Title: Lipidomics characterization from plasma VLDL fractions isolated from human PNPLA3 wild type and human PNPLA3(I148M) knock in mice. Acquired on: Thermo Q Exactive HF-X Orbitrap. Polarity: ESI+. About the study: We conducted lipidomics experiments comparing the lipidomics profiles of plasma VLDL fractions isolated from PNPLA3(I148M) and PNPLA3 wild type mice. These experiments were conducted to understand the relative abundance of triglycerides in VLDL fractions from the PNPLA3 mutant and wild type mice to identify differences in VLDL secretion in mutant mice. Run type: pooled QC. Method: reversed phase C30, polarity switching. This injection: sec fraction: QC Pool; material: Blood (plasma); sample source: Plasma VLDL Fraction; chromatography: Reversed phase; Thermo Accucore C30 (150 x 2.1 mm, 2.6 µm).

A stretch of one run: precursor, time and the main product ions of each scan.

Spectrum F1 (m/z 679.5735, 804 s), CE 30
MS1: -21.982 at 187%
56.0338:8 69.0453:13 100.1123:49 248.1553:8 381.3832:38 397.3779:27 412.4619:9 441.0122:11 511.2453:11 651.8842:9 679.5727:100

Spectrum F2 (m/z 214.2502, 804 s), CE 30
112.0769:17 163.8771:18 191.0234:100 208.0237:19 214.2523:27

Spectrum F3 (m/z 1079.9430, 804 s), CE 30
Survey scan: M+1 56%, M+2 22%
97.0762:100

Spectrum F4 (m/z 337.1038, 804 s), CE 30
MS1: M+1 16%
97.0897:7 141.0608:8 161.9246:8 337.1038:100

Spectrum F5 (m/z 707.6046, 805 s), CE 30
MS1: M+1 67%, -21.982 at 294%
83.0606:1 228.7848:1 335.4135:1 343.0818:1 466.8757:1 495.2658:1 525.9006:1 542.7767:1 707.6039:100

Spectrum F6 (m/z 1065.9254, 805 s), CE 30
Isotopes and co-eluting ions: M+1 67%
83.0607:100 327.9163:4 355.2990:8 384.3249:64 401.3515:25 702.7028:9 1027.8059:4

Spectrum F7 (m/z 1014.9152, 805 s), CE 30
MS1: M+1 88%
105.0700:7 355.2984:12 367.2986:6 384.3248:100 401.3517:34 699.5790:4

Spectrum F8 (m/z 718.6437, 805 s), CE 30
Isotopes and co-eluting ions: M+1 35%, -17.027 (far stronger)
89.0601:24 120.9228:13 184.0729:90 243.8079:13 348.0974:13 384.3258:100 385.3289:19 387.3461:17 401.3520:26 585.5439:15 699.5593:16

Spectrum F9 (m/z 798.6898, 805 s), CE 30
58.0658:9 59.0610:35 97.0762:100 98.0797:11 131.8674:4 184.0727:17

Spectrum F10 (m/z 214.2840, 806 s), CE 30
59.9655:12 110.9148:13 174.2194:13 181.8026:13 191.0237:100 192.2258:14

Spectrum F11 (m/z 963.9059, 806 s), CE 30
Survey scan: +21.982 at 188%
100.1123:45 364.3567:25 381.3830:100 645.6280:40

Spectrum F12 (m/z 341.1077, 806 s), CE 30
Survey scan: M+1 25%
91.0576:5 210.2280:49 281.0500:17 299.0609:100

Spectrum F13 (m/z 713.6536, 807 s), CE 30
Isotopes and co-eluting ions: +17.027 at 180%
65.0695:11 67.9250:12 105.0700:21 225.8904:13 384.3247:40 414.3718:100 437.8417:15 639.3755:12 700.4795:26

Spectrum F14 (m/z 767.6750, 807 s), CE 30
83.0608:100 386.3404:9

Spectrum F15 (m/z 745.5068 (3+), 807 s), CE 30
184.0729:27 299.0612:6 301.0587:6 302.5551:8 355.2986:5 361.0255:6 384.3250:92 385.3293:4 386.3412:4 401.3515:100 402.3551:4 604.5377:24 665.5965:35 685.4322:4

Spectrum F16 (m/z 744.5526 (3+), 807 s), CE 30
167.0556:13 184.0731:27 225.0427:7 239.0951:11 240.0954:6 263.2367:7 282.0517:5 283.0482:7 299.0609:37 300.0616:31 301.0573:23 302.0586:8 302.5660:14 346.9748:5 347.9734:5 359.0266:16 360.0290:13 361.0269:14 362.0265:7 384.3251:33 386.3405:33 401.3525:25 403.3684:11 417.3469:8 603.5333:100 603.5866:6 667.6099:6 681.5944:7

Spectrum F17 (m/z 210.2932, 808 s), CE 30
51.9188:16 80.9146:16 168.0764:100 193.1527:17

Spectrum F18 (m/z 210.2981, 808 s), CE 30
77.0970:18 83.9608:18 150.0663:24 161.9365:18 168.0763:100 182.1646:20 193.1327:37 196.9308:18

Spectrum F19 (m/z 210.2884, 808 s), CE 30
50.8969:21 59.0496:22 60.9739:14 124.8575:18 157.9166:14 161.8060:16 168.0763:100 174.9207:16 193.1336:36

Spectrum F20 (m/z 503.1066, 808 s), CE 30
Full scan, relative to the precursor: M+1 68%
69.0453:4 73.0472:21 91.0577:31 149.0446:43 167.0551:70 221.0844:8 239.0943:14 281.0507:13 299.0609:100 344.9754:25 359.0283:12 415.0350:8

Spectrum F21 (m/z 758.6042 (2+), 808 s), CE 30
147.0652:9 149.0446:60 167.0551:11 207.0321:4 221.0838:34 225.0423:26 239.0943:22 266.9982:5 281.0504:70 282.0506:4 285.0089:12 299.0609:100 300.0611:7 326.9649:9 341.0169:42 344.9755:17 355.0689:32 359.0273:60 360.0274:5 415.0355:36 429.0876:10

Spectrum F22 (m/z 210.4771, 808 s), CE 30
88.8825:21 168.0766:100 193.1331:26

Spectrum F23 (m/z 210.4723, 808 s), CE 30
59.0497:30 168.0766:100 175.8591:24 193.1336:25

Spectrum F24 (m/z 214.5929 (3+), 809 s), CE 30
53.6627:66 55.9029:64 77.0119:70 77.2103:72 97.5878:64 98.0589:65 121.1837:71 135.1783:70 136.6367:68 158.7199:64 166.5944:64 191.8260:69 192.0272:74 228.4176:73 269.1953:73 278.2852:77 300.3642:70 302.5564:100

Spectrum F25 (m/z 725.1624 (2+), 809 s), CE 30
149.0446:34 167.0551:42 221.0839:24 225.0424:40 227.0215:5 239.0944:60 281.0505:17 285.0087:17 299.0610:100 302.5647:4 341.0174:11 344.9754:14 355.0689:23 359.0276:69 384.3246:7 415.0350:15 429.0886:5 645.6278:7

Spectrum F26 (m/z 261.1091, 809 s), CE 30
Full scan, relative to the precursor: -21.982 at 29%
59.9730:6 87.0600:6 139.8821:5 143.0231:5 157.1554:5 173.0804:8 183.0287:5 261.1094:100

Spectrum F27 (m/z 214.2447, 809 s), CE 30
50.5847:12 55.2468:12 60.7205:13 112.0759:13 161.8218:15 191.0236:100

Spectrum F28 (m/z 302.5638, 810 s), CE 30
67.9141:70 129.9282:60 182.0803:72 261.1086:100

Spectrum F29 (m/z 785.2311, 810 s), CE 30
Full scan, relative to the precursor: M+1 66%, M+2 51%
73.0473:73 74.0824:54 83.0608:85 91.0578:100 114.0070:56 149.0446:80 225.0426:79 239.0954:80 403.8127:56 495.5615:58 700.2310:99 723.6360:60

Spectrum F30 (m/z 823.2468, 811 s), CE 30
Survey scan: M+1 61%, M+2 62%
83.0608:100

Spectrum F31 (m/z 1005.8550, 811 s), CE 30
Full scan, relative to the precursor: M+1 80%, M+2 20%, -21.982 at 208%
705.5889:73 1005.8547:100

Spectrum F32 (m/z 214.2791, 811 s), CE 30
58.9913:17 98.0371:16 103.0267:17 137.0954:14 154.1219:17 161.9512:15 186.0774:15 191.0237:100

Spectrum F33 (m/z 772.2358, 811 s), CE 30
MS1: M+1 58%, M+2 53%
53.9000:17 73.0472:27 91.0575:27 119.0252:20 149.0445:21 167.0549:46 184.0729:81 192.9501:18 203.9067:23 211.8110:20 239.0932:25 257.2057:19 299.0618:100 304.3261:19 330.1477:18 347.8363:21 359.0278:38 460.7901:21 700.4843:41

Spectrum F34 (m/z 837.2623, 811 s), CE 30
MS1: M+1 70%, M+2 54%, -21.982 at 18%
97.0763:100 184.0730:13

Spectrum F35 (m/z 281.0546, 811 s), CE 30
72.0074:32 84.0927:33 107.0117:32 140.0864:31 159.8605:34 239.0947:58 281.0507:100

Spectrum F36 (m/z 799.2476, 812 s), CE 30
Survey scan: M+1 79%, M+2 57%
58.0657:8 59.0610:100 97.0764:18 184.0728:6

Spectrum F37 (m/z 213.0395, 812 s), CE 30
51.0402:57 54.0629:52 88.0761:100 107.0705:58 116.1012:57 150.8472:61

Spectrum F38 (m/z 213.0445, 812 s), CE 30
50.9503:34 52.9537:34 55.9195:32 64.0808:50 77.9826:38 88.0761:100 115.8589:39 139.8251:33 148.1302:35 153.1017:45 196.0138:40

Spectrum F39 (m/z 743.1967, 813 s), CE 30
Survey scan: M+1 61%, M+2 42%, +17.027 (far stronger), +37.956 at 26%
59.0610:57 73.0473:76 91.0577:79 114.0735:10 149.0445:38 150.0443:7 167.0551:78 169.0519:11 221.0839:10 225.0426:23 239.0941:26 240.0963:12 241.0916:13 281.0512:21 283.0485:10 285.0087:13 299.0609:100 300.0615:37 301.0578:49 344.9752:19 345.9755:7 346.9738:9 355.0697:9 359.0270:35 360.0278:20 361.0242:15 702.4675:15 705.8643:7

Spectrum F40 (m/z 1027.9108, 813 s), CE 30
105.0701:6 131.0853:4 355.2995:7 384.3250:100 384.3529:5 401.3513:35 699.7493:4

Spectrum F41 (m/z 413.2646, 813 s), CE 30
97.8796:82 179.8873:100 222.2810:85 237.2067:76 241.8357:87

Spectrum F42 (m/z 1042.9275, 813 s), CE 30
91.0576:10 105.0700:9 128.8631:10 299.0613:13 355.0693:16 355.2992:10 384.3258:100 401.3529:41 469.9622:10 471.1612:10 499.3919:10 511.5769:9 589.6695:10 703.1293:12 703.2032:9 782.6919:9 975.4531:9 1030.0315:11

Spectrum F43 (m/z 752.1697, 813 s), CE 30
59.0312:41 105.0385:42 143.8540:39 161.8660:58 181.9527:43 184.0730:100 208.8348:41 375.0096:43 495.7982:48 611.5954:49 699.1823:77 715.6395:48

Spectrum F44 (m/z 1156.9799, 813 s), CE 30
210.1186:100 210.1314:58 210.1400:18 215.0402:10 273.1494:13 381.8936:12 399.2297:10 445.0588:11 640.6387:11 686.1612:11 714.1207:11 737.2595:10 908.9132:13

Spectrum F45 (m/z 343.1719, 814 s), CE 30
71.0593:11 96.0549:13 97.8660:14 105.0337:40 152.0861:13 163.0751:100 241.0686:34 283.0465:19 283.1147:40 285.0094:20 301.0571:86 301.1248:42 324.9856:22 343.1714:72

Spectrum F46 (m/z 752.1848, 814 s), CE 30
61.9959:35 110.0358:26 159.9342:26 184.0729:100 261.8506:42 268.1279:30 273.8996:33 285.1569:25 288.1741:27 300.2246:32 344.3753:29 395.6734:28 471.9456:38 522.3665:32 678.6874:31 700.2073:52

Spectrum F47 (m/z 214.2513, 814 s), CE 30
154.1223:14 191.0148:23 191.0231:100 214.2524:29

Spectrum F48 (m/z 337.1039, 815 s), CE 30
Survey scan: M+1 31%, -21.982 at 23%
52.0478:7 74.0065:6 107.1223:7 283.8998:7 337.1038:100

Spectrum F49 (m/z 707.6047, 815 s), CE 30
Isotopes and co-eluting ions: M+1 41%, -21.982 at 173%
73.0815:1 111.9739:1 113.0806:1 123.9427:1 219.0890:1 285.8693:2 359.1530:1 551.8778:1 707.6042:100

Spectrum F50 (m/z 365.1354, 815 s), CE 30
81.8856:16 97.9369:16 104.9889:14 114.9220:16 158.8102:13 193.2416:14 194.1504:18 235.9727:17 245.8632:16 365.1358:100

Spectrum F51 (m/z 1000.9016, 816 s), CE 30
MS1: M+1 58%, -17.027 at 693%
72.0024:8 355.2980:10 384.3246:100 401.3515:23 474.1939:11 556.9143:10 704.4512:12 704.5109:14
